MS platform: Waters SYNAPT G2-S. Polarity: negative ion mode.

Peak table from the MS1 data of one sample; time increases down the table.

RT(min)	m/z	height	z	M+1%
13.05	356.154	3.4e2	-	-
13.05	233.153	2.0e2	-	-
13.05	136.863	1.8e2	-	-
13.05	308.956	1.8e2	-	-
13.13	136.891	1.3e3	-	-
13.13	128.035	3.7e2	-	-
13.13	142.995	3.2e2	-	-
13.13	721.769	2.6e2	-	-
13.13	307.191	2.1e2	-	-
13.19	334.918	5.2e2	-	-
13.19	364.861	5.1e2	-	-
13.19	602.766	2.4e2	-	-
13.19	836.679	2.4e2	-	-
13.19	417.890	2.3e2	-	-
13.27	804.722	1.9e3	-	-
13.27	652.778	1.8e3	-	-
13.27	736.738	1.3e3	-	-
13.27	706.788	1.1e3	-	-
13.27	196.945	1.1e3	-	-
13.27	846.705	1.1e3	-	-
13.27	432.848	9.1e2	-	-
13.27	626.777	8.9e2	-	-
13.27	280.904	8.4e2	-	-
13.27	806.721	8.4e2	-	-
13.27	832.731	8.1e2	-	-
13.27	710.736	7.4e2	-	-
13.27	418.873	6.9e2	-	-
13.27	570.819	6.4e2	-	-
13.27	654.778	6.2e2	-	-
13.27	474.831	6.2e2	-	-
13.27	794.694	6.0e2	-	-
13.27	128.959	5.4e2	-	-
13.27	558.790	5.3e2	-	-
13.27	642.748	4.9e2	-	-
13.27	752.713	4.5e2	-	-
13.27	406.847	4.3e2	-	-
13.27	324.886	3.9e2	-	-
13.27	705.800	3.9e2	-	-
13.27	518.804	3.9e2	-	-
13.27	726.709	3.5e2	-	-
13.27	754.713	3.5e2	-	-
13.27	796.695	3.1e2	-	-
13.27	349.906	2.8e2	-	-
13.27	738.778	2.3e2	-	-
13.27	256.900	1.8e2	-	-
13.33	568.819	2.4e3	-	-
13.33	348.890	2.1e3	-	-
13.33	500.834	2.1e3	-	-
13.33	762.745	1.6e3	-	-
13.33	390.874	1.3e3	-	-
13.33	841.763	9.9e2	-	-
13.33	322.889	9.4e2	-	-
13.33	778.717	7.5e2	1	35
13.33	334.915	7.3e2	-	-
13.33	815.757	6.8e2	-	-
13.33	544.815	6.4e2	-	-
13.33	696.758	6.0e2	-	-
13.33	831.734	6.0e2	-	-
13.33	333.920	5.9e2	-	-
13.33	197.961	5.3e2	-	-
13.33	628.774	5.2e2	-	-
13.33	516.808	5.0e2	-	-
13.33	401.905	4.9e2	-	-
13.33	836.747	4.4e2	-	-
13.33	135.894	4.3e2	-	-
13.33	350.889	4.1e2	-	-
13.33	476.831	4.0e2	-	-
13.33	714.736	3.8e2	-	-
13.33	114.989	3.6e2	-	-
13.33	586.794	3.3e2	-	-
13.33	670.752	2.6e2	-	-
13.33	448.828	2.4e2	-	-
13.39	325.179	1.9e3	1	18
13.39	129.975	1.6e3	-	-
13.39	444.883	5.8e2	-	-
13.39	274.882	4.1e2	-	-
13.47	134.865	1.6e3	-	-
13.47	132.867	1.5e3	-	-
13.47	157.930	1.3e3	-	-
13.47	135.970	9.0e2	-	-
13.47	353.194	8.9e2	-	-
13.47	102.933	6.7e2	-	-
13.47	186.931	5.0e2	-	-
13.47	180.898	5.0e2	-	-
13.53	200.879	2.4e3	-	-
13.53	421.218	2.1e3	-	-
13.53	268.864	1.8e3	-	-
13.53	194.904	1.6e3	-	-
13.53	114.933	1.1e3	-	-
13.53	168.988	1.0e3	-	-
13.53	149.994	7.2e2	-	-
13.53	336.851	6.5e2	-	-
13.53	250.836	6.2e2	-	-
13.53	235.906	5.0e2	-	-
13.53	440.882	3.1e2	-	-
13.53	289.116	2.8e2	-	-
13.53	208.934	1.5e2	-	-
13.60	280.618	1.9e3	-	-
13.60	238.075	1.6e3	-	-
13.60	245.064	1.1e3	-	-
